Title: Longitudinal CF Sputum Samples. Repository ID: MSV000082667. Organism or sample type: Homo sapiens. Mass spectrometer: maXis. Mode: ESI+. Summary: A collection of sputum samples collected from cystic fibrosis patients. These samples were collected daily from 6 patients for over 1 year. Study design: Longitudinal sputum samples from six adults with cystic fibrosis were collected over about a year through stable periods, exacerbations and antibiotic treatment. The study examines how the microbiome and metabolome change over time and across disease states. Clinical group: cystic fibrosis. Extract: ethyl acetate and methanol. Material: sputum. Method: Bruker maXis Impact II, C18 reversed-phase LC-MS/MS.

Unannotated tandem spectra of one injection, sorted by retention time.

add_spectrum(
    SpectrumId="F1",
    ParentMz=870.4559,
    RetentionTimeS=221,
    mz=[243.1339,270.1088,287.1349,398.1662,399.1644,497.2328,498.2399,511.2528,611.3074,622.2806,628.3282,629.3313,630.3318,640.2892,721.3499,739.3593,740.3621,870.4544],
    height=[7,7,7,38,6,25,6,6,8,11,100,34,7,22,16,35,14,90]
)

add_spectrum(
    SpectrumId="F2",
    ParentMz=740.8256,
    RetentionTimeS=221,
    mz=[189.1201,213.1574,215.1389,229.1183,229.1540,290.1728,413.2413,443.2496,506.2754,555.3555,555.8588,618.3483,646.7819,737.4041,738.3630,738.4071,738.8888,740.8214],
    height=[22,14,19,14,22,69,58,14,20,25,16,20,28,53,23,57,14,100]
)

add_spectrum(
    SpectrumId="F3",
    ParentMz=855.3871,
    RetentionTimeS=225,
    mz=[182.0806,239.0999,350.1327,368.1467,503.2506,531.2073,532.2121,736.3352,736.8423,741.3451,742.3417,764.8508,765.3633,765.8580,852.4204,853.4016,853.4433,855.3862],
    height=[5,13,10,15,6,26,7,11,17,32,20,10,9,5,5,7,6,100]
)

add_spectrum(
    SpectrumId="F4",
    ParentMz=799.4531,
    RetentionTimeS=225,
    mz=[187.1069,215.1393,229.1187,263.1385,288.1542,300.1551,369.2082,385.2102,399.2184,400.2239,500.2672,501.2704,512.3035,513.3060,514.2829,595.3428,613.3587,614.3567],
    height=[65,57,21,35,31,100,22,33,93,27,31,21,49,21,33,40,95,49]
)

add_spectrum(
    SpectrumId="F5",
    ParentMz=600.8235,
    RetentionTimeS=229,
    mz=[116.0714,166.0856,212.1032,215.1398,229.1512,243.1300,297.1921,323.1707,325.1831,333.6823,358.1608,382.2068,382.7072,420.2234,444.2595,471.2478,472.2523,535.2870],
    height=[100,44,45,49,92,45,67,57,53,75,82,67,57,48,98,47,84,61]
)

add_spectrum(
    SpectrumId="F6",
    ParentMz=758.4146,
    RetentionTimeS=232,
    mz=[185.1697,187.1078,188.1115,213.1565,215.1366,229.1537,288.1501,472.2541,541.2645,559.3101,576.3039,665.3640,702.3132,755.3911,755.8851,756.3799,756.9012,758.4161],
    height=[15,100,9,17,16,18,22,9,10,15,10,15,9,14,21,35,9,30]
)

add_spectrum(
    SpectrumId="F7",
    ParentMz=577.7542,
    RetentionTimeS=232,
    mz=[86.0989,104.0530,120.0649,159.0917,166.0851,173.0903,185.1286,191.1035,201.1227,205.0970,215.1363,229.1167,229.1540,235.1057,240.0950,300.1556,336.1336,447.2176],
    height=[48,63,64,73,51,50,100,50,71,61,61,60,54,51,67,66,75,51]
)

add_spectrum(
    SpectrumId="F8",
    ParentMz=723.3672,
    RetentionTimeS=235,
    mz=[136.0773,185.1638,213.1583,215.1356,229.1519,247.1266,263.1397,375.1860,542.2684,607.8131,608.3154,608.8160,689.3117,689.4992,691.3429,720.3958,721.3909,723.3646],
    height=[31,68,69,30,46,30,36,22,37,86,56,28,22,27,23,29,48,100]
)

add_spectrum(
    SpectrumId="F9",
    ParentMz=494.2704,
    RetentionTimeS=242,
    mz=[86.0974,120.0790,132.1022,155.0817,201.1212,203.1378,215.1383,229.1153,256.1286,284.1220,285.1278,383.2726,390.2402,396.1537,397.2022,468.3642,469.3647,486.2602],
    height=[30,13,14,27,22,82,26,34,21,100,23,28,15,33,17,49,28,19]
)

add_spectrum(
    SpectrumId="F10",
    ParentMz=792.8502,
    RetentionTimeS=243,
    mz=[215.1401,229.1537,230.1578,263.1366,302.1411,455.1812,559.2338,584.2213,585.3042,586.3047,658.3327,681.2351,699.2545,700.2427,789.4430,790.3934,790.4412,792.8594],
    height=[7,100,7,10,5,6,8,3,13,3,5,4,7,4,14,4,9,4]
)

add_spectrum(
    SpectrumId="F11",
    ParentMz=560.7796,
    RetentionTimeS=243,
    mz=[86.0962,132.0999,136.0768,159.0921,201.1240,215.1370,223.1087,231.1674,243.1353,251.1020,287.1337,299.1681,316.1502,380.1429,381.1462,398.1653,493.2265,497.2333],
    height=[19,25,26,21,25,14,100,38,15,74,38,14,31,87,25,75,17,21]
)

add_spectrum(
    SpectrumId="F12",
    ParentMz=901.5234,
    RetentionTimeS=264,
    mz=[302.1323,314.1677,415.2175,416.2221,487.3120,500.3062,510.2900,528.3007,529.3036,623.3784,641.3860,642.3890,657.3422,752.4182,770.4278,771.4338,772.4411,901.5222],
    height=[8,8,52,10,9,16,14,60,17,11,41,17,13,8,35,15,8,100]
)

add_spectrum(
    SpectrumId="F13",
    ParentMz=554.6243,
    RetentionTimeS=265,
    mz=[86.0950,120.0808,165.1014,166.0881,185.0526,201.1222,202.0810,230.0769,276.1337,277.1345,279.1689,281.1131,298.1449,343.1621,389.2213,446.2732,517.3133,554.6252],
    height=[15,58,22,19,13,12,25,100,86,21,32,11,11,30,26,16,22,18]
)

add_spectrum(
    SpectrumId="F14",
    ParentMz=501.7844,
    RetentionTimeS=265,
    mz=[86.0975,159.0925,187.1093,187.1400,203.1399,215.1353,229.1534,243.1370,255.1460,259.2036,272.1757,287.1707,300.1714,315.1766,328.1651,373.1850,400.2486,486.2712],
    height=[57,100,14,21,50,19,20,23,21,18,19,17,18,14,22,79,19,31]
)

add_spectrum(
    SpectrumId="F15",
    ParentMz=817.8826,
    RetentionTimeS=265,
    mz=[120.0811,157.0992,187.1442,215.1387,216.1397,229.1581,491.2477,557.3362,684.3874,685.3868,810.8787,811.1396,813.3842,814.1360,814.3923,815.4970,816.0750,817.8805],
    height=[43,30,90,72,19,29,20,21,37,19,27,26,22,28,30,36,23,100]
)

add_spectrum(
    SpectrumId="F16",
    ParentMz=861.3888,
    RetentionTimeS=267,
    mz=[601.2753,602.2849,667.3557,792.1201,807.2919,811.1561,824.0640,850.0840,850.3582,856.9577,857.3539,857.4477,858.4733,858.9482,859.4490,859.6320,859.7193,861.3860],
    height=[15,14,13,14,13,16,15,15,15,15,15,13,24,15,21,14,18,100]
)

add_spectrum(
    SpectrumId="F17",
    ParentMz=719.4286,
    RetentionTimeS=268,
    mz=[245.1303,246.0885,358.2142,359.1726,360.1711,360.2148,440.2911,458.2380,471.2950,472.2555,473.2941,570.3620,571.3270,572.3309,600.3435,717.4183,717.7507,719.4276],
    height=[35,54,71,81,16,24,17,34,30,64,18,17,91,31,28,100,63,63]
)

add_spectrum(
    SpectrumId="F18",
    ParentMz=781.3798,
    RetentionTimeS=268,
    mz=[110.0722,120.0800,217.1354,259.0920,260.0908,261.1633,388.1433,406.1616,407.1619,418.1946,473.2346,501.2290,519.2435,520.2347,650.2836,651.2920,763.3856,781.3746],
    height=[18,16,27,100,21,17,19,68,24,14,23,20,59,19,36,21,17,25]
)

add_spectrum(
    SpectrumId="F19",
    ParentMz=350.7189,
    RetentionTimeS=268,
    mz=[86.0962,101.0695,114.0393,118.0868,156.1023,157.1085,160.0426,197.1282,198.1281,201.1222,202.1268,224.1402,225.1226,229.1187,242.1498,298.1639,342.2016,343.1859],
    height=[14,12,11,10,9,10,19,8,10,100,9,9,11,47,19,14,8,12]
)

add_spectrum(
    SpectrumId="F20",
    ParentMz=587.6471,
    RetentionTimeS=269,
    mz=[113.0717,169.0941,186.1229,201.1223,214.1170,229.1531,245.1281,263.1377,313.1545,329.1443,342.2044,364.1790,397.2081,437.7193,446.2665,517.3036,529.7793,587.6515],
    height=[23,18,17,19,51,41,24,42,23,100,42,17,41,23,20,17,18,30]
)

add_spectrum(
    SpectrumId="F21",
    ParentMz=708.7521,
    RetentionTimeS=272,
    mz=[219.1315,263.1366,277.1534,342.2014,392.1415,404.2514,435.2628,455.2869,485.2631,620.8542,633.8487,634.3501,635.7032,636.0403,668.7310,687.4395,690.3946,690.8988],
    height=[85,38,54,69,45,100,33,52,48,48,61,58,44,81,31,48,32,35]
)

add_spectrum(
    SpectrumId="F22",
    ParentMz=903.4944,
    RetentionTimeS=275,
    mz=[214.1537,342.2053,441.2685,477.2706,478.2741,588.3379,589.3436,601.2853,633.3847,677.3399,732.3844,843.9644,886.4248,900.7130,900.9302,901.4703,901.8343,903.4904],
    height=[7,7,11,16,6,26,9,4,5,7,6,5,5,5,6,8,7,100]
)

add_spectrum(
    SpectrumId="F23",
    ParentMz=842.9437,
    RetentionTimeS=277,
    mz=[212.1385,276.1350,279.1691,280.1669,389.2185,390.2226,477.2477,536.2890,576.3016,577.3157,681.3281,703.3728,703.8542,759.9084,760.3952,760.9026,840.4475,842.9378],
    height=[5,19,10,5,12,5,6,5,9,8,5,10,7,14,13,7,19,100]
)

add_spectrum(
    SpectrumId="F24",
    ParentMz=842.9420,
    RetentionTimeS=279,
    mz=[120.0790,276.1338,277.1384,279.1690,389.2177,477.2324,536.2879,576.3026,680.3395,681.3532,703.3538,703.8590,746.4030,759.9050,760.4034,834.4357,840.4445,842.9410],
    height=[4,13,6,11,16,6,7,8,6,3,9,9,4,10,7,4,9,100]
)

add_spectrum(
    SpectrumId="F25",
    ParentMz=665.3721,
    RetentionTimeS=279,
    mz=[86.0967,120.0795,136.0760,147.1114,173.1277,174.1336,201.1221,202.1259,260.1962,270.1445,288.1502,428.2865,443.2473,587.3230,588.8037,591.3497,592.3567,665.3717],
    height=[11,9,9,6,100,9,49,6,7,6,8,41,6,6,11,22,12,12]
)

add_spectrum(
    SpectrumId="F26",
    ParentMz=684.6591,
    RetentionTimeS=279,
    mz=[86.0941,201.1245,203.0704,229.1162,229.1516,247.1086,248.1227,249.1122,263.1382,328.1911,332.1118,342.1997,360.2056,618.5593,640.2853,641.6660,645.9602,679.2885],
    height=[21,15,22,12,33,100,32,14,22,13,32,26,12,15,13,14,13,13]
)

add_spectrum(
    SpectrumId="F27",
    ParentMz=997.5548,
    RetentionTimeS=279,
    mz=[366.1434,421.1821,507.1547,580.2708,780.7578,843.4353,843.9014,860.9415,897.9418,919.0134,952.5077,979.1979,987.4909,994.5191,994.7769,995.4928,995.7368,997.5599],
    height=[6,7,7,11,6,7,6,8,7,7,7,6,7,8,7,6,8,100]
)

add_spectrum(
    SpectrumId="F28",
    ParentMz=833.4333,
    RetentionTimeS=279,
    mz=[104.0557,120.0793,229.1535,230.1553,262.1143,312.1719,606.3151,653.3543,714.8813,729.3908,739.0721,743.3818,830.1808,831.1844,831.4453,831.5123,831.8566,833.4233],
    height=[11,15,100,8,9,8,11,8,8,12,13,8,8,13,12,14,12,9]
)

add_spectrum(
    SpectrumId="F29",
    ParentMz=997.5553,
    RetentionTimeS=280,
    mz=[201.1232,315.1292,666.8486,742.3766,848.6627,866.9317,892.9695,946.8029,960.2055,967.9642,972.2088,979.4448,994.3826,994.4872,994.8288,995.2841,996.0124,997.5521],
    height=[9,8,9,8,10,8,8,9,8,9,13,9,13,14,8,8,14,100]
)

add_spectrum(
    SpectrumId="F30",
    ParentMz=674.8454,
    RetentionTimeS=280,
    mz=[136.0755,201.1236,202.0869,229.1570,263.1376,264.1401,272.1625,284.1609,302.1661,350.1423,541.2568,654.3536,655.3672,670.6912,672.3641,672.7050,672.8260,673.0463],
    height=[10,11,9,14,100,38,10,9,13,11,12,17,10,9,30,21,10,16]
)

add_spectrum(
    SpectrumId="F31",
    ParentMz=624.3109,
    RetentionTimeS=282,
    mz=[86.0993,110.0736,120.0825,183.1497,185.1650,187.1437,213.1566,247.1110,248.1129,249.1052,285.1372,328.1862,360.1903,362.1974,445.2193,501.2516,622.0220,624.3136],
    height=[5,4,4,5,22,14,14,100,13,5,4,7,8,5,4,5,13,8]
)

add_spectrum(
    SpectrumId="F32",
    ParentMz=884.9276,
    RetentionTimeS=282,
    mz=[120.0793,187.1015,229.1604,363.1500,434.1731,530.2955,546.3113,617.2228,707.4349,796.8907,832.4130,832.9079,833.4059,876.9242,881.4474,881.9518,882.3508,884.9331],
    height=[13,11,19,15,10,16,10,8,9,9,17,8,10,8,8,13,9,100]
)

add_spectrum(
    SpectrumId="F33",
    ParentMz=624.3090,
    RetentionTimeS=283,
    mz=[120.0406,120.0775,130.1028,159.0941,177.1080,185.1700,187.1470,215.1384,226.1562,229.1556,247.1078,248.1144,263.1382,270.1512,487.2539,488.2517,515.8111,622.0267],
    height=[8,15,8,10,10,14,22,9,8,16,100,10,9,9,8,8,8,13]
)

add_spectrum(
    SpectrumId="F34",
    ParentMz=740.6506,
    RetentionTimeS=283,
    mz=[132.1085,161.0887,189.0840,215.1382,229.1547,246.0911,263.1382,333.1254,480.1925,519.2369,564.3116,579.2632,677.3234,733.8563,734.3432,738.0601,738.3824,739.0792],
    height=[31,34,27,36,39,100,25,40,34,27,27,38,33,29,33,25,44,27]
)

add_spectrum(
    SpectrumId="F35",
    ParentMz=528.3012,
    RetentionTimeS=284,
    mz=[110.0712,120.0791,136.0766,159.0797,170.0437,173.1269,197.1309,201.1228,205.0819,229.1169,230.1601,310.2092,326.1725,342.1999,390.3024,425.2393,426.2432,510.3130],
    height=[13,25,32,19,25,74,29,29,100,15,14,24,13,21,14,92,20,14]
)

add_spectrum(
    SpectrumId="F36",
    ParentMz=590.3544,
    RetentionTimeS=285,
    mz=[106.0485,159.0939,200.1396,201.1306,202.1257,212.1041,213.1586,228.1318,229.1183,325.1859,341.2184,342.1996,425.2387,440.2854,441.2701,442.2640,443.2654,509.2764],
    height=[21,20,39,17,16,19,16,22,84,61,47,100,22,16,28,93,17,39]
)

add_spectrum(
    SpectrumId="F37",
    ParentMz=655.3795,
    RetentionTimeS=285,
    mz=[120.0797,201.1228,212.1020,227.1742,231.1636,246.0919,325.1820,359.1721,376.1815,431.2493,440.2798,442.2651,472.2558,495.2623,554.2955,571.3237,572.3280,622.3453],
    height=[30,57,41,39,31,51,34,91,36,33,33,100,80,37,35,97,30,58]
)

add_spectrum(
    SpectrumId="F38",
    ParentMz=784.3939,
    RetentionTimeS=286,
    mz=[86.0955,120.0810,136.0747,159.0899,207.1118,235.1048,263.1377,276.1239,460.2289,525.2298,554.7676,624.8254,625.3146,647.3434,739.8690,740.3675,782.5151,784.3906],
    height=[25,25,14,24,14,22,14,28,17,14,14,27,23,24,24,25,17,100]
)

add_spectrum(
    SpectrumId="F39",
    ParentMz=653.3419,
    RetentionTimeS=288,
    mz=[104.0549,120.0834,132.1020,212.1039,231.1679,242.1473,246.0882,359.1708,440.2865,442.2641,443.2722,458.2443,472.2612,538.7847,543.3360,571.3264,572.3296,651.3229],
    height=[41,39,24,54,62,49,52,81,34,100,23,30,68,23,32,84,24,26]
)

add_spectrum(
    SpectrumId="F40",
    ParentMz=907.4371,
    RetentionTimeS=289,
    mz=[205.0944,229.1528,333.1334,425.2750,486.2358,487.2425,491.2481,522.2770,654.3590,655.3633,682.3584,682.4569,683.3558,761.8638,769.8948,903.4481,904.9401,907.4346],
    height=[7,7,6,13,28,6,6,8,19,12,100,6,27,6,6,8,8,82]
)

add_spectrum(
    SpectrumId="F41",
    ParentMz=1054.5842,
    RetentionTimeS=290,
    mz=[242.1459,419.2291,447.2614,484.2742,490.3042,518.2935,519.2982,603.3863,631.3743,632.3846,647.3337,732.4227,760.4225,761.4293,923.4872,924.4813,1036.5747,1054.5797],
    height=[8,12,8,12,10,42,18,11,29,12,14,12,55,13,31,13,8,100]
)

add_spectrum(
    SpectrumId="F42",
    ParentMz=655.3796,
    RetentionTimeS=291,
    mz=[212.1008,231.1717,246.0890,325.1859,359.1730,360.1762,425.2376,440.2827,442.2662,443.2700,444.2616,458.2417,472.2577,509.2696,543.3324,571.3257,572.3289,622.3569],
    height=[40,19,45,35,97,24,21,31,100,21,19,34,68,23,24,73,25,31]
)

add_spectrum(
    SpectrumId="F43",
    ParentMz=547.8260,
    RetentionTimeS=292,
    mz=[86.0974,120.0774,136.0736,143.1151,183.1498,201.1287,229.1534,230.1558,231.1604,269.1857,276.1704,303.1640,355.1633,388.9246,408.6922,468.2437,490.7251,524.3239],
    height=[8,8,7,7,6,8,100,10,6,8,5,5,8,6,6,11,8,5]
)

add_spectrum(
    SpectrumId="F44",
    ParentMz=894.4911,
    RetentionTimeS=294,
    mz=[86.1003,204.0866,229.1534,230.1576,385.2444,530.2927,531.2982,532.2993,658.3289,747.3962,813.4111,814.4240,885.4806,885.9691,886.4772,886.5160,891.4737,892.3176],
    height=[9,11,100,24,8,31,15,8,8,12,26,13,14,43,9,9,8,8]
)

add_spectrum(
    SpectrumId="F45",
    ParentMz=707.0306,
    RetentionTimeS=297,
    mz=[120.0833,152.0552,184.0720,229.1553,243.1289,246.0863,261.1493,303.1480,342.1961,345.1579,540.9733,611.2629,688.8289,688.9968,696.3115,696.6830,700.1828,700.6257],
    height=[7,6,15,100,17,11,6,8,7,11,7,6,6,6,7,6,6,6]
)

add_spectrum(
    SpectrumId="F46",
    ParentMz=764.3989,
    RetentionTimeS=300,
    mz=[166.0862,217.1359,227.1743,229.1525,279.1833,373.1498,431.1965,458.2527,486.2318,487.2359,515.2705,599.3188,600.3211,624.3392,688.0480,755.4219,761.0714,762.8847],
    height=[10,9,12,29,11,19,9,12,100,21,12,59,19,10,10,11,16,11]
)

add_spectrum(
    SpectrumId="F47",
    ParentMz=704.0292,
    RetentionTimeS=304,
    mz=[120.0792,157.0591,174.0868,184.0708,202.0831,229.1546,331.1423,349.1472,350.1561,448.2201,522.3001,637.0065,660.3480,660.8553,698.0214,698.3536,698.6945,704.0267],
    height=[53,18,32,42,72,68,34,95,23,25,20,24,28,20,22,21,17,100]
)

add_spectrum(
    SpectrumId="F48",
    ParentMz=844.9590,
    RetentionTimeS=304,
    mz=[86.0977,233.1161,245.1317,346.1930,443.2535,546.3181,588.3068,614.3165,615.8173,672.8652,728.9043,729.4059,786.4057,786.9246,843.0570,843.1560,843.3761,844.9553],
    height=[30,13,17,53,14,14,14,14,27,21,47,39,18,23,21,20,17,100]
)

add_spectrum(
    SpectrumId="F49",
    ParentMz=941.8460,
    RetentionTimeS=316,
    mz=[401.2031,592.2773,733.8988,759.1326,813.4295,816.7130,823.9939,834.9661,841.4478,853.0732,891.4276,917.1038,932.3718,939.1051,939.4465,939.5306,939.8032,941.8538],
    height=[53,55,50,74,57,100,52,56,63,50,50,53,51,58,68,53,55,93]
)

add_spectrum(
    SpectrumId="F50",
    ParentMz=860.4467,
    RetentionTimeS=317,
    mz=[216.1013,267.1319,363.1672,381.1724,477.2316,494.2635,495.2602,557.2734,604.8212,607.3444,670.3719,671.8773,777.9086,778.4006,837.4398,851.4402,851.9485,852.4349],
    height=[20,48,20,80,25,55,46,21,32,20,32,21,77,51,21,47,100,36]
)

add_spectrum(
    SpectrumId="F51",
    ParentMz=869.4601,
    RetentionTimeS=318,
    mz=[166.0896,216.0948,263.1341,267.1361,381.1829,468.7001,485.7284,494.2667,670.8765,708.3969,777.9030,778.4079,851.4493,851.9390,852.4463,853.4309,860.9438,861.4574],
    height=[27,35,32,38,100,28,28,41,37,40,26,45,59,96,35,36,47,31]
)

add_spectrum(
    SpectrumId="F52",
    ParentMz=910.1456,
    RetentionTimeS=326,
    mz=[188.1042,216.0981,249.1231,253.1198,254.1232,366.1944,453.2328,566.3143,721.8823,730.3784,777.3655,777.9211,778.4189,787.4238,864.4883,868.4601,868.9627,869.4623],
    height=[30,85,35,60,19,32,44,33,28,36,22,100,40,21,35,70,43,24]
)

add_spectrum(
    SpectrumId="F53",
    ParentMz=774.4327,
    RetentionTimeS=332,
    mz=[86.0971,184.0717,197.1268,215.1395,216.1040,242.1460,243.1315,244.1378,261.1442,374.2305,477.2277,531.2837,587.8214,644.3677,645.8820,647.3428,708.8780,709.3868],
    height=[16,46,15,14,17,19,100,26,52,36,15,15,25,30,14,15,25,26]
)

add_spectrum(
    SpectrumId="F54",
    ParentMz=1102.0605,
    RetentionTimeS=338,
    mz=[136.0793,229.1492,231.0928,253.1182,453.2273,478.2826,657.2390,837.4086,933.0067,955.9701,959.9234,1034.0375,1079.5405,1079.7581,1088.8054,1097.5753,1100.5342,1102.0627],
    height=[18,18,17,90,15,13,15,12,12,12,13,28,16,12,13,12,23,100]
)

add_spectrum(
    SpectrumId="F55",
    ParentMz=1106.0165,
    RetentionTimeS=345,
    mz=[129.0994,166.0907,292.0998,317.1686,366.1310,625.5139,659.2678,673.0090,753.5827,988.9921,1034.8083,1053.4528,1080.0448,1101.8167,1102.7770,1102.8633,1103.9318,1106.0138],
    height=[8,8,10,7,7,8,8,7,8,8,8,8,7,8,9,7,9,100]
)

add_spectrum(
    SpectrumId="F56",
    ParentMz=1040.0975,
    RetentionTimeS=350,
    mz=[229.1542,501.0577,576.3425,670.3361,698.3939,783.4462,784.3871,784.4459,870.5117,878.5119,905.8068,926.5256,927.0215,972.7999,1021.5465,1031.5774,1037.1735,1040.0906],
    height=[100,9,9,13,21,14,11,18,10,9,11,9,11,12,10,14,12,49]
)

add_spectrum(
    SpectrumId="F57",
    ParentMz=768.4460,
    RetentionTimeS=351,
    mz=[184.0708,215.1355,272.1585,375.2070,393.2334,403.2030,404.1923,498.2680,516.2897,521.5072,619.3889,649.8815,650.3906,650.8955,759.7651,766.1581,766.6693,768.4478],
    height=[33,17,22,23,16,30,14,15,23,13,31,18,27,19,13,15,13,100]
)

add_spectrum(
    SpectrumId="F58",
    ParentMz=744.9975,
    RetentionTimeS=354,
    mz=[184.0720,189.1416,357.1525,378.2815,385.1741,579.8471,603.5435,604.5055,605.5423,606.5531,626.0139,667.2834,695.6288,701.8954,742.5837,742.9458,743.1620,743.4010],
    height=[100,4,5,5,7,7,18,5,28,17,5,6,7,4,7,6,11,12]
)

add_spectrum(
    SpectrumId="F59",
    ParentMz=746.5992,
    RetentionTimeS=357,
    mz=[123.0369,183.0833,184.0740,203.1008,361.2644,395.2169,438.2236,603.5306,604.5452,605.5491,606.5471,607.5579,670.9838,729.7683,743.3999,743.5642,744.5719,746.6030],
    height=[11,9,100,13,8,12,9,19,12,63,14,9,8,9,17,14,15,39]
)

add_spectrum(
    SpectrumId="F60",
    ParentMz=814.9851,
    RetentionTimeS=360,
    mz=[168.0676,184.0719,185.0802,190.9837,204.0898,207.9942,209.0040,274.0931,292.1049,366.1322,499.2486,627.5322,629.5452,631.5604,632.5710,657.2635,682.9936,812.6155],
    height=[14,100,9,8,9,16,8,37,8,12,11,14,27,11,9,8,10,16]
)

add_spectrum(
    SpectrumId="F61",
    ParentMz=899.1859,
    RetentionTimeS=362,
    mz=[86.0984,229.1565,425.7486,470.2712,608.3456,626.3376,635.8439,671.3990,779.7715,801.4372,810.6967,832.4875,839.9553,849.4571,868.5114,878.4946,887.5071,893.8406],
    height=[10,100,7,8,10,8,12,10,10,8,10,8,7,9,13,8,9,15]
)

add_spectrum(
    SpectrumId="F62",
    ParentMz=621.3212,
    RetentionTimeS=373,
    mz=[121.1049,131.0857,136.0762,137.0784,161.1322,203.1872,249.1558,250.1618,269.2247,277.1520,283.0187,337.2692,338.2779,361.2715,362.2729,437.1891,615.9789,619.2774],
    height=[4,5,19,6,4,6,25,5,5,9,47,10,4,100,24,5,4,24]
)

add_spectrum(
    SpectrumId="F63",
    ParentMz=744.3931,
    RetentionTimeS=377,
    mz=[136.0785,161.0907,184.0729,186.0860,243.1090,249.1565,277.1535,348.1944,356.1890,403.1907,518.2947,602.5198,603.5359,604.5460,605.5519,606.5523,667.2973,669.8467],
    height=[6,6,100,6,8,11,8,8,6,6,11,8,27,14,51,18,6,5]
)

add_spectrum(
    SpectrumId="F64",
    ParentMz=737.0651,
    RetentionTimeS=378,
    mz=[136.0745,184.0732,243.1101,243.1279,249.1595,277.1538,386.1638,419.2258,499.2618,516.2711,518.2932,518.7925,569.3094,596.3165,631.3863,645.3148,725.8960,734.5652],
    height=[34,100,32,32,32,80,41,33,30,29,38,35,31,29,32,36,39,42]
)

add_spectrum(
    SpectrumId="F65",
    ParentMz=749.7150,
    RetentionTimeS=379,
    mz=[136.0773,184.0719,249.1595,277.1537,361.2716,362.2784,389.3029,390.2740,392.2909,419.2243,518.3004,605.5460,606.5526,611.5340,613.5524,746.6081,747.6089,749.7068],
    height=[16,100,39,36,68,17,15,13,16,12,11,78,56,30,13,62,25,17]
)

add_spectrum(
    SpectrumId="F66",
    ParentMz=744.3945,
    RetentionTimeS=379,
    mz=[161.0915,184.0731,244.1304,267.2737,277.1541,383.1680,384.1682,560.7968,569.2991,600.5391,603.5334,604.5366,605.5504,606.5540,670.3522,735.9311,738.9213,742.5831],
    height=[5,100,4,4,12,6,5,5,6,4,15,9,79,21,5,4,5,11]
)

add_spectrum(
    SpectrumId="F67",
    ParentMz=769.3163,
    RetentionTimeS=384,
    mz=[184.0725,204.0849,217.1278,247.1400,274.0933,295.1164,343.0869,361.2672,366.1831,448.1420,505.1420,627.5424,628.5318,629.5495,631.5611,762.4252,766.5507,767.5754],
    height=[100,4,4,4,5,4,8,5,5,4,12,5,5,6,10,10,4,4]
)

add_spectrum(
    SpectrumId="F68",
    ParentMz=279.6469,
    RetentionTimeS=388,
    mz=[98.9830,99.0081,104.1064,112.9907,121.0220,124.9987,126.0046,127.0045,149.0125,172.9510,181.0281,184.0726,185.0764,190.9636,216.9795,228.9768,240.1006,258.0398],
    height=[9,8,28,8,8,26,7,10,7,11,20,100,13,29,32,13,39,7]
)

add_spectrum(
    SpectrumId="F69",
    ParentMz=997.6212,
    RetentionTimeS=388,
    mz=[184.0719,204.0822,337.2738,361.2690,366.1421,478.2919,482.3268,502.3090,520.3393,521.3455,522.3401,542.3251,543.3248,657.2250,725.5527,995.7174],
    height=[51,3,5,8,4,4,8,4,100,36,6,18,6,4,4,3]
)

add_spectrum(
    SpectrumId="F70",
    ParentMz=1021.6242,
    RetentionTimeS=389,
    mz=[184.0722,361.2748,520.3387,520.5020,521.3402,522.3444,524.2711,525.2656,542.3162,544.3374],
    height=[43,5,100,3,27,4,4,3,8,6]
)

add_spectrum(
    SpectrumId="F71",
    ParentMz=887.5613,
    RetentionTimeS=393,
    mz=[120.0790,136.0743,171.1138,184.0730,257.1224,283.0185,341.1405,341.3045,342.3068,473.1970,542.3166,606.5358,625.5234,627.5372,628.5404,629.5470,630.5518,887.5731],
    height=[12,10,10,13,8,27,9,51,10,13,21,11,10,100,60,66,17,10]
)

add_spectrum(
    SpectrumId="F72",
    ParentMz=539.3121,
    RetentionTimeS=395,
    mz=[104.1052,104.1294,121.0617,146.9812,184.0705,251.0954,258.1089,337.2712,461.1964,483.2485,484.2522,499.2055,502.3253,502.3925,507.3634,509.7643,520.3429],
    height=[16,3,3,7,12,3,4,4,3,100,7,4,7,3,4,5,4]
)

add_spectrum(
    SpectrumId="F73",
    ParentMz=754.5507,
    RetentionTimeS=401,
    mz=[184.0737,260.1953,268.2238,339.2873,361.2704,362.2710,373.2832,382.2673,383.2711,392.2863,467.3576,468.3546,487.3163,495.3510,496.3538,611.5424,613.5509,754.5432],
    height=[19,7,10,4,11,5,5,51,14,5,12,4,4,21,6,5,10,100]
)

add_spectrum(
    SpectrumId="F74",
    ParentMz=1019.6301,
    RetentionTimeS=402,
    mz=[184.0739,204.0836,283.1201,339.2903,340.2966,478.3293,496.3384,497.3418,524.3007,525.2950,546.3035,546.3593,657.2303,658.2291,720.5760,743.6707],
    height=[53,3,4,30,6,3,100,26,6,4,4,3,7,4,4,3]
)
